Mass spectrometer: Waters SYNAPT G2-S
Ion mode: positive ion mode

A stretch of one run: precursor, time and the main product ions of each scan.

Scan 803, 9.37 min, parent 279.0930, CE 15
128.061:62
133.019:61
137.083:38
164.107:39
171.038:43
173.054:160
176.101:37
183.032:47
195.180:33
201.045:1000
210.128:34
248.987:72
250.983:41
279.092:527

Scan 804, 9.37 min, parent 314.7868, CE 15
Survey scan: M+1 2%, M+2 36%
131.050:37
176.875:1000
177.091:22
178.873:224
195.091:33
236.989:29

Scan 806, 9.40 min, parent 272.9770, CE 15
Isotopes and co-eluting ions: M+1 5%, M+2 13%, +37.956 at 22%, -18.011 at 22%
110.069:569
117.116:458
119.004:472
130.990:634
131.952:514
144.100:556
144.914:681
149.155:556
185.022:569
212.862:486
230.150:583
247.081:458
252.760:1000
255.032:514

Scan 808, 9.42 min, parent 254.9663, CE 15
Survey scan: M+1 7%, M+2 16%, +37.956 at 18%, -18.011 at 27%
120.112:1000
139.945:571
150.042:786
232.171:964
239.063:571

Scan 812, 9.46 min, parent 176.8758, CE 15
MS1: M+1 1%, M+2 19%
103.897:98
104.057:75
106.994:116
107.858:81
109.105:188
111.047:165
112.911:87
121.990:87
123.035:78
136.101:81
144.006:80
149.855:133
164.841:188
176.876:1000

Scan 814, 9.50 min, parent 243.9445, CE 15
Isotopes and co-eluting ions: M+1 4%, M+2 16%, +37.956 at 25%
110.070:1000
132.885:850

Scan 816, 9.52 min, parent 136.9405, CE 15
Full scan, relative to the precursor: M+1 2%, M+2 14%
111.040:475
119.036:1000

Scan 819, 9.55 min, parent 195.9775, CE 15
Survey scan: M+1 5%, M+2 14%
120.013:714
132.737:366
138.078:449
159.538:714
187.697:1000
193.381:347
193.634:693

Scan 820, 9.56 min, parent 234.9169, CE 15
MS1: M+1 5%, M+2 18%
109.521:610
189.905:1000
198.606:807
225.130:484

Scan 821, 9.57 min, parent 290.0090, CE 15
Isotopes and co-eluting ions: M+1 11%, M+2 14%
109.100:413
138.022:326
151.950:326
165.965:1000
174.088:652
174.896:478
176.896:435
178.962:478
183.083:326
240.140:431
270.324:370

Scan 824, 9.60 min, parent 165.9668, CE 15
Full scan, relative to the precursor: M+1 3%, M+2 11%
101.971:605
104.933:491
104.962:491
112.088:610
113.909:525
118.030:525
124.023:559
129.001:508
129.893:508
131.859:644
131.993:1000
149.938:542
155.163:763
160.008:506

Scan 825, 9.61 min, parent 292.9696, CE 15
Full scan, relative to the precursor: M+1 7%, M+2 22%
104.918:329
130.068:250
136.077:261
152.169:609
165.968:1000
166.971:239
192.067:196
221.077:272
228.848:359
241.157:194
249.122:174
256.063:207
266.798:326
286.075:217

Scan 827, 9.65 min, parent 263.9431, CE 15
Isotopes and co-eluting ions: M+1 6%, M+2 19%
132.886:541
165.965:1000
218.091:853
229.157:312

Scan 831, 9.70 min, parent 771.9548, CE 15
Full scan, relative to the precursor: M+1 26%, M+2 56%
165.967:440
167.967:37
176.875:1000
178.874:286
250.911:48
292.971:261
294.968:66
314.785:61
419.971:51
452.693:59
452.704:98
454.695:55
590.609:72
592.600:36

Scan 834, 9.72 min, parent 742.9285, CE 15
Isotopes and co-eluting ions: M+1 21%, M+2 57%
165.968:88
176.875:1000
178.873:162
195.976:27
250.913:79
314.789:76
322.897:46
449.903:26
452.696:166
582.958:29
590.604:27
590.616:43
728.523:34

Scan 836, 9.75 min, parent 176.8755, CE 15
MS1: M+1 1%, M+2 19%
104.106:91
109.002:117
111.002:117
111.033:188
112.869:156
122.127:111
123.077:77
123.890:91
126.867:117
131.832:120
142.145:134
149.004:105
163.048:80
176.874:1000

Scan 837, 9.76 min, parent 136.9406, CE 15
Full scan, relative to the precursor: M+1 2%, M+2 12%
102.198:449
119.035:812
119.039:738
119.746:1000
132.526:375

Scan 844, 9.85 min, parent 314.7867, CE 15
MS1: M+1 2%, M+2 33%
176.876:1000
178.874:179

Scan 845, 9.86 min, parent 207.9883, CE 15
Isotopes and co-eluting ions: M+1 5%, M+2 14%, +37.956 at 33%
138.130:115
147.089:101
153.101:128
153.136:155
176.105:133
178.122:296
178.126:79
191.150:108
192.139:1000
193.146:487
194.091:122

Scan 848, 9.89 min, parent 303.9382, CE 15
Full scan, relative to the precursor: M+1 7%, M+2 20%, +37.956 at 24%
106.113:125
132.886:171
158.098:112
189.047:132
210.257:155
212.236:1000
225.264:151
243.745:253
243.919:466
244.908:171
245.911:152
245.920:151
247.970:128
287.062:118

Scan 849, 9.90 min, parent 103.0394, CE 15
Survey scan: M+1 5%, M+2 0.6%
100.705:1000

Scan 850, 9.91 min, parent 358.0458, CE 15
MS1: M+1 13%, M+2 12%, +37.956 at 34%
105.071:424
132.883:364
136.088:489
142.088:369
153.951:387
195.982:304
196.085:332
198.153:276
268.296:613
268.304:1000
271.995:286
280.957:332
290.119:286
342.023:396

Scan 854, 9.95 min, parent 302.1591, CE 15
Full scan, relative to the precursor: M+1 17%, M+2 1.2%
123.046:98
129.080:82
139.087:51
144.104:197
161.989:51
197.079:65
197.798:48
212.237:1000
213.238:55
243.920:85
244.850:112
246.792:57
248.131:51
302.155:142

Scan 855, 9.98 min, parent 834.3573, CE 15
147.065:235
176.875:1000
221.083:462
225.044:220
266.998:241
268.997:352
281.051:833
282.049:633
327.967:308
355.065:897
355.073:420
356.068:801
357.067:771
834.353:874

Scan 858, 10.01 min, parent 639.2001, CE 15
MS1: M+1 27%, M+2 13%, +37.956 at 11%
122.071:288
149.082:115
253.109:97
261.127:153
263.097:162
412.145:312
429.171:124
439.158:157
523.213:176
541.224:1000
542.217:107
542.227:251
543.225:182
639.202:562

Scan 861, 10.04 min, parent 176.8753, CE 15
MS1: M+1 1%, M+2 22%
107.024:461
120.081:946
133.060:268
135.104:1000
146.087:696

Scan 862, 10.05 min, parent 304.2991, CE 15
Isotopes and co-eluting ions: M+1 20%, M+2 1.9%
115.074:72
116.911:70
185.101:64
212.236:1000
212.242:326
213.236:63
213.245:205
216.123:80
229.160:59
241.727:52
262.180:97
266.998:68
298.956:64
304.298:904

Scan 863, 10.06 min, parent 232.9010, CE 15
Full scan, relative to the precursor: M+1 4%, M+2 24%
108.043:552
108.080:402
112.075:1000
118.066:575
119.087:903
128.107:542
132.044:376
134.024:627
148.077:351
188.046:603
195.189:552
207.067:376

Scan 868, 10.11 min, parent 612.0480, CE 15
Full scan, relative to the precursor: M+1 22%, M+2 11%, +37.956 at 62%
136.062:212
147.065:33
214.949:34
216.906:144
250.093:1000
251.097:177
312.927:282
314.930:44
330.937:128
362.962:145
386.026:46
458.986:41
465.990:205
612.050:115

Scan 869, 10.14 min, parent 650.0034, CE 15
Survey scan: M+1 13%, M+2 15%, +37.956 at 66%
129.100:160
136.061:156
156.883:155
174.896:245
222.988:242
250.093:375
320.949:162
423.979:1000
493.560:160
505.803:188
599.973:283
611.997:178
617.981:188
650.003:565

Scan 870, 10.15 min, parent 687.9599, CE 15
155.082:144
157.097:122
207.014:142
212.852:156
222.988:1000
224.985:150
246.932:119
320.956:144
343.010:130
444.960:136
552.914:132
644.237:115
653.840:119
687.959:954

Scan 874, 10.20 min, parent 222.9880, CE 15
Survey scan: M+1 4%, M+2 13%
106.965:1000
124.005:778
134.060:778
135.093:861
163.051:444
191.005:528
191.836:528
210.118:667

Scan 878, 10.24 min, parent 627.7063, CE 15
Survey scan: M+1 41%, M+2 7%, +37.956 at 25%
111.087:359
213.083:526
222.987:789
241.053:385
336.189:353
348.060:532
445.064:1000
447.175:365
465.979:397
523.002:481
537.206:370
550.877:359
625.233:617
627.712:674

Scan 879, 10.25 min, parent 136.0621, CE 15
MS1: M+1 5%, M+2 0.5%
106.892:157
109.051:96
119.036:1000
119.060:90
136.059:508
136.066:67

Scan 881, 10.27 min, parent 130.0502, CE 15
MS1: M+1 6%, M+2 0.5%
130.048:1000

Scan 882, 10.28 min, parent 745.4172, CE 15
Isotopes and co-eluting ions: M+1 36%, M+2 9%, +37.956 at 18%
197.128:22
211.151:21
253.167:51
364.203:18
399.235:57
470.309:25
481.278:18
486.268:18
617.345:36
617.363:19
618.360:21
700.385:25
728.407:28
745.416:1000

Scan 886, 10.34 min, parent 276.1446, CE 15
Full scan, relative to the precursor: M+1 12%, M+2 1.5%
103.040:159
122.071:52
123.079:105
144.102:172
173.048:78
173.055:85
183.035:101
183.150:57
184.038:55
201.047:1000
202.050:63
206.149:79
232.085:59
276.142:125

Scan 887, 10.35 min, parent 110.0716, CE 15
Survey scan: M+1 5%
110.073:1000

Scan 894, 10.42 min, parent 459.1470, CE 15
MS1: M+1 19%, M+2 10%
110.070:81
110.075:120
122.072:1000
160.086:81
195.111:87
213.087:91
249.132:71
253.111:70
254.103:67
300.108:86
301.109:82
366.405:85
366.414:78
459.149:394

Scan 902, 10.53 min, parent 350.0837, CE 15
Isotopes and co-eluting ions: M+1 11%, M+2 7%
110.069:111
113.088:106
119.033:249
136.062:1000
137.058:313
137.067:949
146.080:99
158.075:105
162.056:83
166.998:94
219.886:113
243.055:94
275.833:87
308.301:97

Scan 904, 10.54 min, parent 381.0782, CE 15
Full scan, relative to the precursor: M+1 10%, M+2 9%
110.073:240
134.024:209
136.061:1000
182.063:393
184.087:167
194.093:150
206.143:153
242.084:463
251.104:158
252.074:201
264.998:164
284.160:336
299.001:170
319.221:155

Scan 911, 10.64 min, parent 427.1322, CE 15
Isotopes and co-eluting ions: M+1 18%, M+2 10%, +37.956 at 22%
110.074:130
136.063:1000
145.088:128
163.850:163
170.084:128
183.146:238
189.038:122
211.021:169
216.984:128
271.170:131
280.062:128
324.319:211
341.023:189
427.130:151

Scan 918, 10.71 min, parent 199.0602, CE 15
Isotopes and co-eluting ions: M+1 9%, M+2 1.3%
110.072:319
113.002:489
121.090:340
123.054:404
123.069:381
124.012:1000
124.068:447
136.054:532
140.036:468
140.942:511
141.071:489
154.164:404
156.065:973
156.071:857

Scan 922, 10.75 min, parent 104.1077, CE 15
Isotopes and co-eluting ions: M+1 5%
104.106:1000
104.216:109

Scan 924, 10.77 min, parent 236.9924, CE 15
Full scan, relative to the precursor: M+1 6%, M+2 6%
107.060:59
109.078:65
120.084:93
125.000:1000
126.094:93
133.012:68
138.024:65
165.070:81
181.031:65
181.094:68
181.173:81
192.062:87
195.002:127
224.148:68

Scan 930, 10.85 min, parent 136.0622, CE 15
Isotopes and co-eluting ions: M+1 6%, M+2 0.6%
105.054:188
119.035:1000
136.064:577

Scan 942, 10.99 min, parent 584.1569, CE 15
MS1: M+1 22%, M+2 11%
121.077:573
143.119:818
177.028:482
185.095:1000
187.058:500
261.119:482
370.056:791
374.168:636
390.152:473
453.717:482
466.146:746
466.856:473
569.306:536
584.157:555

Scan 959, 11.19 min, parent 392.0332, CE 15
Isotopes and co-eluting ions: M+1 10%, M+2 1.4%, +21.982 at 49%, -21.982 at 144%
124.938:627
128.955:27
142.949:144
158.044:36
180.026:55
256.979:130
272.074:37
290.086:452
291.088:26
291.095:27
374.023:1000
375.026:101
392.032:442

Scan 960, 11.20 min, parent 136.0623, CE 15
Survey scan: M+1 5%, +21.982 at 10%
119.037:857
121.247:1000
136.059:209
136.063:746

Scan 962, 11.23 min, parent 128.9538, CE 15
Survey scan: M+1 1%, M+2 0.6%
101.129:523
101.963:364
104.095:1000
104.916:341
107.041:341
115.112:364
117.158:400
120.121:364

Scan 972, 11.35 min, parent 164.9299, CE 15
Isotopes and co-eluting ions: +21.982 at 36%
119.089:1000

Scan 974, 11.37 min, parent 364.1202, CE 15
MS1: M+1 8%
114.030:26
122.159:30
128.952:63
143.031:375
164.934:29
186.912:396
203.053:36
206.941:55
226.904:36
244.080:116
305.083:1000
306.086:42
347.093:36
364.120:394

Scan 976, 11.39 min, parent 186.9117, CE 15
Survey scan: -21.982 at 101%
124.096:274
130.086:1000
144.137:1000
148.082:216
155.079:284
171.055:177
186.911:765

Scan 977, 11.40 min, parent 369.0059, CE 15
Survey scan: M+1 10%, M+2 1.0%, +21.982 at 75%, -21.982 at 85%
124.939:317
128.953:420
136.063:269
142.950:598
144.928:451
164.930:521
186.914:1000
197.164:317
203.154:311
241.152:569
256.975:169
256.984:241
286.990:611
324.325:128

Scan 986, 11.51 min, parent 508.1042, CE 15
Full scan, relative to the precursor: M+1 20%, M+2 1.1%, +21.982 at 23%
119.036:52
136.062:1000
137.065:53
177.033:39
200.933:131
216.988:66
250.093:90
293.097:67
296.952:65
315.080:108
413.056:43
437.148:76
450.015:40
459.133:96

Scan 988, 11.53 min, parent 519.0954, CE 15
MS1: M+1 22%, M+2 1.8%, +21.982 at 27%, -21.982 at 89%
136.062:1000
158.045:113
164.930:165
200.933:266
202.991:453
250.093:228
315.079:224
417.030:234
435.040:155
436.976:155
436.987:136
459.131:150
459.141:127
508.090:194

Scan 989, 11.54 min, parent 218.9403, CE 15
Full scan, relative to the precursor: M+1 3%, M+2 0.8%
101.041:548
108.046:733
116.994:619
117.057:667
133.076:405
147.041:333
147.096:500
159.089:833
161.097:786
163.085:1000
164.929:381
176.105:524
178.124:524
203.096:333

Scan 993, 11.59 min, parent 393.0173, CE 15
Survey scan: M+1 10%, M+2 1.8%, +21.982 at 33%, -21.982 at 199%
124.938:318
142.948:849
159.028:264
181.010:1000
182.007:28
182.013:66
196.959:58
238.969:59
256.979:596
257.982:27
291.066:33
291.074:39
393.020:90

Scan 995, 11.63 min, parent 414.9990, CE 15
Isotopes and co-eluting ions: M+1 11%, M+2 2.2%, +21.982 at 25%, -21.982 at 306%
134.872:26
142.945:22
142.950:87
164.930:410
164.936:110
181.010:1000
182.011:36
183.012:29
202.990:57
313.051:400
314.058:57
326.966:76
377.830:22
415.002:182

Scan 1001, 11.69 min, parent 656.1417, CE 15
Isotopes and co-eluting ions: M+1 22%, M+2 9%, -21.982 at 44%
112.086:61
136.062:461
137.066:97
152.959:65
185.094:95
211.997:870
296.020:66
305.078:67
347.093:74
467.134:1000
467.143:396
468.139:307
469.147:68
656.142:847

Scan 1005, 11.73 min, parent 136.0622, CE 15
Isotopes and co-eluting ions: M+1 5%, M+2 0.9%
110.036:458
116.014:1000
119.032:434
119.037:691
120.019:333
120.038:147
131.973:617

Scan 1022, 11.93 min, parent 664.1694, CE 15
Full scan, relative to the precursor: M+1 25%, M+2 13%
142.087:63
177.033:93
184.097:67
231.043:114
259.111:64
261.127:75
293.098:317
437.151:1000
438.154:185
439.149:90
535.127:125
566.193:526
567.196:130
664.170:260

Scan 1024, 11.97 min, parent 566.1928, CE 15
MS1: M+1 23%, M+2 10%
130.051:95
131.045:144
142.089:106
177.033:250
184.096:163
231.044:136
261.126:89
288.065:142
293.098:481
294.099:84
437.150:1000
438.153:175
439.142:97
566.193:625

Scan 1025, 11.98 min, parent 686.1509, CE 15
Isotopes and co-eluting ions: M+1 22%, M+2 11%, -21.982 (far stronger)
315.081:414
342.018:99
403.071:112
413.056:193
459.131:562
460.135:127
476.124:117
557.094:93
557.109:508
558.113:163
588.175:638
589.177:139
668.140:176
686.150:1000

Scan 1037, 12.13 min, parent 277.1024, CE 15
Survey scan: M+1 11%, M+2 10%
104.107:55
107.087:48
128.060:39
133.022:51
145.077:60
152.058:42
154.079:56
173.050:156
191.044:86
201.047:1000
202.051:162
214.110:40
218.917:47
219.060:45

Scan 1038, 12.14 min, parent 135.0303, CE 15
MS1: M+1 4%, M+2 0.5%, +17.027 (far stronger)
119.039:1000
120.039:692
129.413:539

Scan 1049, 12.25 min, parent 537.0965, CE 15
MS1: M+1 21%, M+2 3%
130.050:46
131.045:40
136.062:1000
137.065:55
142.087:41
177.033:66
231.043:51
261.126:66
293.098:95
410.025:40
428.035:69
437.151:192
438.154:38
508.002:64

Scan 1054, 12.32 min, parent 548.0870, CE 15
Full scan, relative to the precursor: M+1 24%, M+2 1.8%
131.046:51
136.062:1000
177.030:42
185.040:73
231.045:56
293.099:76
296.954:47
312.049:144
315.083:46
330.059:170
334.032:96
428.034:51
437.150:116
486.108:47

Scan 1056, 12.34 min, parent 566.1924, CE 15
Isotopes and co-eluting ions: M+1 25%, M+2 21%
136.063:625
177.033:384
184.097:275
203.053:319
293.097:809
347.092:454
365.102:400
406.128:503
437.150:1000
439.143:291
467.132:511
550.160:292
550.173:365
566.200:355

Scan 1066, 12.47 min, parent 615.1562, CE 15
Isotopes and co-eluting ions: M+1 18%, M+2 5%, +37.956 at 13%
130.050:169
131.046:214
177.033:231
185.038:258
186.041:98
199.071:107
231.043:1000
232.046:422
233.040:366
235.020:110
237.017:111
355.074:170
356.076:203
357.071:344

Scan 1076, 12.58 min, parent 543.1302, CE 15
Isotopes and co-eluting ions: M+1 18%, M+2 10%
542.148:9
543.130:1000

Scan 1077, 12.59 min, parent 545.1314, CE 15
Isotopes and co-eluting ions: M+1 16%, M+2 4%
129.105:14
131.089:9
151.086:19
186.106:9
226.134:8
233.047:7
275.106:10
312.129:9
383.120:9
417.236:8
509.077:17
527.155:7
530.192:15
545.131:1000

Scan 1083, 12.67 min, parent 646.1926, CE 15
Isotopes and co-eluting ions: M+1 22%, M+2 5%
136.062:24
142.027:1000
143.030:40
185.098:38
527.148:26
527.160:26

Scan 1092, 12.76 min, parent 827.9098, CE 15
102.057:342
110.073:452
120.080:410
129.102:1000
155.082:332
195.112:361
505.262:328
508.741:391
661.342:408
776.355:325
800.340:379
810.735:334
822.657:381
827.914:480

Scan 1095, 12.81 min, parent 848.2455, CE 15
110.072:923
120.081:1000
129.103:949
136.075:674
813.111:414
816.285:390
820.969:455
823.871:398
841.312:382
841.728:374
841.992:416
844.209:599
844.723:385
845.569:374

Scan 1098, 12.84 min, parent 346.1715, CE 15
112.079:33
112.114:32
119.036:59
129.098:43
130.105:31
135.058:39
136.062:1000
137.066:62
175.097:72
184.095:32
232.139:40
240.170:61
245.123:40
254.249:41

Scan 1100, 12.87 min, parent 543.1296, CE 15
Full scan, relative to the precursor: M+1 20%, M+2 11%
102.018:119
105.947:145
116.098:86
125.989:107
130.046:136
197.844:87
217.053:125
232.086:76
284.203:90
415.219:80
494.986:105
527.068:91
543.122:388
543.131:1000

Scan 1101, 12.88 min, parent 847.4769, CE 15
110.072:882
120.081:942
717.616:723
783.016:709
797.059:623
812.599:750
818.567:691
823.022:663
824.452:714
825.852:1000
831.430:609
839.101:816
840.116:709
840.310:668

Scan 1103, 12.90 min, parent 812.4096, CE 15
110.071:565
120.080:795
184.075:772
671.604:517
684.124:659
690.862:462
693.128:433
736.352:466
752.835:458
774.046:1000
794.553:449
802.461:622
807.235:534
812.399:567

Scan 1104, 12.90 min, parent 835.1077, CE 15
110.073:371
129.103:367
136.076:927
147.068:545
221.086:673
267.000:675
281.051:617
282.052:572
355.068:1000
356.073:584
357.066:391
357.072:498
793.381:384
818.156:414

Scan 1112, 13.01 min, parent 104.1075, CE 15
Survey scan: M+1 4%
100.039:1000
100.085:413
100.134:543
102.063:413
102.108:348
102.130:435
104.109:976

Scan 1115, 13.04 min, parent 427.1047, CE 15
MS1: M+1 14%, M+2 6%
119.037:43
136.062:401
158.952:188
166.955:75
166.960:41
176.963:59
184.967:420
202.974:43
244.040:1000
245.041:78
246.037:69
350.017:74
350.025:71
368.027:44

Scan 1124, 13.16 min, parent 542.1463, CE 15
100.136:216
103.092:225
105.142:286
142.957:192
205.110:225
206.068:211
207.787:192
231.132:246
237.232:196
282.966:211
297.345:206
321.057:490
408.780:233
542.149:1000

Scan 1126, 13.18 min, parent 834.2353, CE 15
120.082:435
129.103:804
221.085:834
266.998:633
281.051:1000
282.053:513
355.072:402
356.072:925
357.070:526
695.713:377
755.516:507
759.911:699
806.894:461
810.418:394

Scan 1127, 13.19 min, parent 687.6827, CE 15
121.085:416
129.104:1000
207.034:854
343.007:447
437.293:617
587.935:535
620.951:989
624.743:642
629.181:529
629.964:510
637.315:460
638.326:554
663.654:428
676.570:567

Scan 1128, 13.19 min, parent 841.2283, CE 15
120.081:553
129.102:672
141.104:379
198.122:392
606.284:354
706.510:402
782.399:508
786.204:1000
788.606:351
832.297:444
834.195:515
834.728:453
835.261:354
837.072:447

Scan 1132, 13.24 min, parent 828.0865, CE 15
129.104:852
136.078:432
676.350:522
701.010:420
739.007:503
779.582:778
786.874:454
792.918:423
810.598:697
810.751:586
814.897:457
822.708:410
826.564:596
828.089:1000

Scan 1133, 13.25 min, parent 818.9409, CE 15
129.104:875
136.077:1000
556.225:492
637.317:513
701.338:508
722.614:517
730.358:554
732.531:487
766.228:525
773.403:517
778.036:476
798.133:625
810.729:529
814.073:550

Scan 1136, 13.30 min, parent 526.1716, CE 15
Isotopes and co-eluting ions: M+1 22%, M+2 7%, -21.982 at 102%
143.033:28
206.874:22
244.077:22
305.084:1000
306.086:104
406.125:59
406.135:38
407.129:28
467.136:43
526.172:413

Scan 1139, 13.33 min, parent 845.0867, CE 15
110.072:731
120.081:792
129.102:1000
712.654:753
738.625:614
791.447:481
804.200:554
807.564:490
811.417:550
816.428:499
818.170:545
829.808:836
836.279:730
843.094:480

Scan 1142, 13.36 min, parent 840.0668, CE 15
104.972:715
129.103:618
166.148:419
240.911:827
731.741:405
777.778:619
790.696:428
800.686:410
804.648:478
817.525:519
822.558:589
824.829:765
835.642:490
835.818:1000
